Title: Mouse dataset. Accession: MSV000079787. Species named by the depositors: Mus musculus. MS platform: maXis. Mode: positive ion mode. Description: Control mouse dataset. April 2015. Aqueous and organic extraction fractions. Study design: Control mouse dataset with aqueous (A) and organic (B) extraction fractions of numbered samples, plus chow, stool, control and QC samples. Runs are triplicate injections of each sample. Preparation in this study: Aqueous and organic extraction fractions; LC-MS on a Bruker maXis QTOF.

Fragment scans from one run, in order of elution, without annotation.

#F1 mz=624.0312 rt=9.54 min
393.9683	4
475.9935	5
477.9903	7
540.0049	12
558.0171	5
622.0291	100
624.0312	3

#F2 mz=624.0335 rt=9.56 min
393.9725	4
413.9734	3
455.9871	4
475.9927	4
477.9877	7
540.0052	16
558.0142	5
622.0290	100
624.0342	4

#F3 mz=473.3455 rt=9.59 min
220.9225	11
222.0036	13
262.8814	11
300.9370	13
326.3587	13
326.9486	12
343.9664	11
380.8725	13
402.9217	13
473.3446	100

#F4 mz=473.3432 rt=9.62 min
131.0122	12
181.9081	15
223.0753	13
231.0644	13
295.8797	16
299.9400	12
316.3409	14
330.8539	13
458.0738	12
473.3466	100

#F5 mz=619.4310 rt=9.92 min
393.9706	21
413.9781	11
415.9727	10
455.9851	18
457.9794	13
475.9968	23
477.9893	29
540.0062	100
558.0172	33
619.4344	13

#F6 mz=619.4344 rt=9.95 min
289.9443	10
393.9712	26
413.9783	13
415.9718	13
455.9878	16
475.9921	27
477.9890	42
540.0057	100
541.0118	12
558.0148	34

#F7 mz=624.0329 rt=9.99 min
393.9711	3
477.9877	5
540.0048	13
558.0178	5
622.0292	100

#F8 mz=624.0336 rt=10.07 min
393.9717	3
475.9909	3
477.9887	5
540.0070	15
558.0167	5
622.0294	100

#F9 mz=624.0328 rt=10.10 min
393.9699	4
455.9884	4
475.9903	4
477.9878	5
540.0060	15
558.0168	5
622.0291	100
624.0344	3

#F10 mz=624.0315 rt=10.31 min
393.9698	4
475.9930	3
477.9879	5
540.0063	12
558.0169	5
622.0287	100

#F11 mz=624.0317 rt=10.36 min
477.9897	5
540.0057	13
558.0140	5
622.0283	100

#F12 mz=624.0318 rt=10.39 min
393.9712	3
413.9772	3
455.9886	3
475.9926	5
477.9899	6
540.0055	15
558.0159	4
622.0292	100
624.0322	4

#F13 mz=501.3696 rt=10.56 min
101.9507	10
167.8744	11
184.9890	10
205.9592	11
286.9749	10
326.9196	10
400.3728	13
447.3308	11
480.3120	13
501.3720	100

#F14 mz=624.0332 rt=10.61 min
393.9699	3
455.9886	4
475.9955	3
477.9890	6
540.0057	14
558.0153	6
622.0288	100

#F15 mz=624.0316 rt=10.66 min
393.9706	3
475.9911	3
477.9883	4
540.0045	12
558.0159	4
622.0287	100
624.0327	3

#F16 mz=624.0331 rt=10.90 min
393.9705	5
455.9856	4
475.9919	3
477.9897	6
540.0044	17
558.0168	6
622.0291	100

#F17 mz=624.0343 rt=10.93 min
413.9741	3
455.9885	3
475.9950	4
477.9893	7
540.0067	13
541.0049	3
558.0156	5
622.0296	100
624.0316	4

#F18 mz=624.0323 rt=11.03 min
393.9728	3
475.9937	3
477.9903	4
540.0072	12
558.0182	4
622.0292	100

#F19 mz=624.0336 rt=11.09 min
393.9690	5
475.9928	3
477.9901	4
540.0044	13
558.0162	5
622.0283	100

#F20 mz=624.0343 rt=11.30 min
393.9684	4
477.9908	6
540.0049	15
622.0292	100
624.0336	3

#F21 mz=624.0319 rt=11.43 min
393.9698	3
475.9932	4
477.9889	6
540.0064	18
558.0154	4
622.0289	100

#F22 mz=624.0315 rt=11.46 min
477.9870	4
540.0066	14
558.0197	6
622.0298	100

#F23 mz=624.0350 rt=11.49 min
455.9858	3
475.9929	3
477.9885	6
540.0063	12
558.0145	4
622.0293	100
624.0351	3

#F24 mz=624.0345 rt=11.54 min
455.9871	4
477.9904	6
540.0060	14
558.0137	5
622.0289	100
624.0341	4

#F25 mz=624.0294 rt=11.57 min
393.9709	3
475.9907	3
477.9891	7
540.0060	14
558.0153	5
622.0292	100
624.0342	4

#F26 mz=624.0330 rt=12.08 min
477.9890	6
540.0049	17
622.0292	100

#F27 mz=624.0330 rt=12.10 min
455.9868	4
475.9947	3
477.9885	7
540.0058	11
558.0133	5
622.0292	100

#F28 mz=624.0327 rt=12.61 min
393.9696	3
455.9890	4
475.9943	4
477.9909	6
540.0054	15
558.0151	5
622.0289	100

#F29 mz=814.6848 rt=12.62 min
98.9845	10
131.0942	10
135.0024	14
184.0734	100
341.3113	9
590.7794	11
627.5047	11
628.5287	17
629.5411	18
630.5468	15

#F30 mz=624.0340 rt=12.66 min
393.9688	3
477.9881	5
540.0056	14
558.0169	6
622.0297	100

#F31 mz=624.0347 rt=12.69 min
393.9714	3
477.9888	5
540.0050	12
558.0151	5
622.0293	100

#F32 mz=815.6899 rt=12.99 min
146.9821	9
184.0735	100
185.0774	19
207.9960	26
284.8279	8
424.8933	8
629.5441	11
630.5566	13
631.5656	17
812.5320	9

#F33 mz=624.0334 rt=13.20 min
393.9695	3
455.9881	3
477.9901	6
540.0050	15
558.0166	6
622.0285	100
624.0318	3

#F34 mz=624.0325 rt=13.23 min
393.9696	4
455.9876	3
475.9951	3
477.9907	5
540.0042	16
558.0150	5
622.0283	100

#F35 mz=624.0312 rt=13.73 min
393.9712	4
455.9872	4
475.9941	3
477.9906	8
540.0059	15
558.0154	4
622.0291	100
624.0305	3

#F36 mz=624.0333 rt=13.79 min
455.9871	4
475.9929	3
477.9882	5
540.0074	13
558.0145	4
622.0287	100

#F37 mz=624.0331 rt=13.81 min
475.9921	3
477.9901	8
540.0052	14
558.0154	5
622.0289	100

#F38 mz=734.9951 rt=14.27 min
229.1532	51
244.1689	51
465.3090	55
507.3452	54
577.0251	53
692.4658	55
720.4954	53
731.4937	62
732.2479	51
734.9988	100

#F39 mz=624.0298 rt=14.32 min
415.9757	3
455.9830	3
475.9889	4
477.9889	5
540.0040	13
541.0090	3
558.0184	4
622.0291	100
624.0332	5

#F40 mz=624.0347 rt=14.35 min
393.9710	5
455.9890	4
477.9886	6
540.0038	13
558.0150	4
622.0289	100

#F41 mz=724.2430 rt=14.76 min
226.9445	15
469.8109	16
506.3332	16
513.3209	17
527.3943	17
709.7274	16
720.7421	15
721.4938	22
721.8799	16
724.2475	100

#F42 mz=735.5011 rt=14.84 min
226.9543	22
396.9204	15
409.2549	14
698.9658	14
704.5966	14
716.1921	14
717.4763	16
717.7322	15
719.1031	17
735.5068	100

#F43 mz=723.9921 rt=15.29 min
120.9681	44
177.1244	42
258.0922	44
455.2796	38
519.0133	38
670.4697	57
721.4791	63
721.6770	49
721.8855	76
723.9937	100

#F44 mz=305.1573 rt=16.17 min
163.1073	8
175.8605	9
184.8917	9
185.0703	8
194.8707	8
198.9733	8
213.2402	14
235.0933	9
244.1224	9
305.1570	100

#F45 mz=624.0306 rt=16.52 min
331.9523	3
393.9701	4
475.9920	4
477.9889	6
540.0062	14
558.0164	7
622.0289	100
624.0343	3

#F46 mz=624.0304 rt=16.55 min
477.9889	5
540.0048	13
558.0148	4
622.0287	100

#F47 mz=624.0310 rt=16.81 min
393.9682	4
455.9873	4
475.9931	4
477.9880	6
540.0049	14
558.0153	5
622.0278	100
624.0331	3

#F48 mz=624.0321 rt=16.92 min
393.9723	3
475.9906	4
477.9887	5
540.0057	13
558.0129	4
622.0284	100

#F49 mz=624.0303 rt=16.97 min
477.9878	5
540.0051	14
558.0169	4
622.0280	100

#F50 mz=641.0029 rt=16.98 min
222.0001	37
373.3274	47
438.4467	44
450.1589	48
455.9862	37
486.9200	44
506.4706	43
509.3905	42
523.4558	42
602.0192	100

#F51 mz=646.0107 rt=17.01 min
260.9740	8
355.9122	10
447.0985	10
454.9558	7
465.3211	7
475.5470	7
552.5258	10
560.8984	8
615.3109	7
644.0087	100
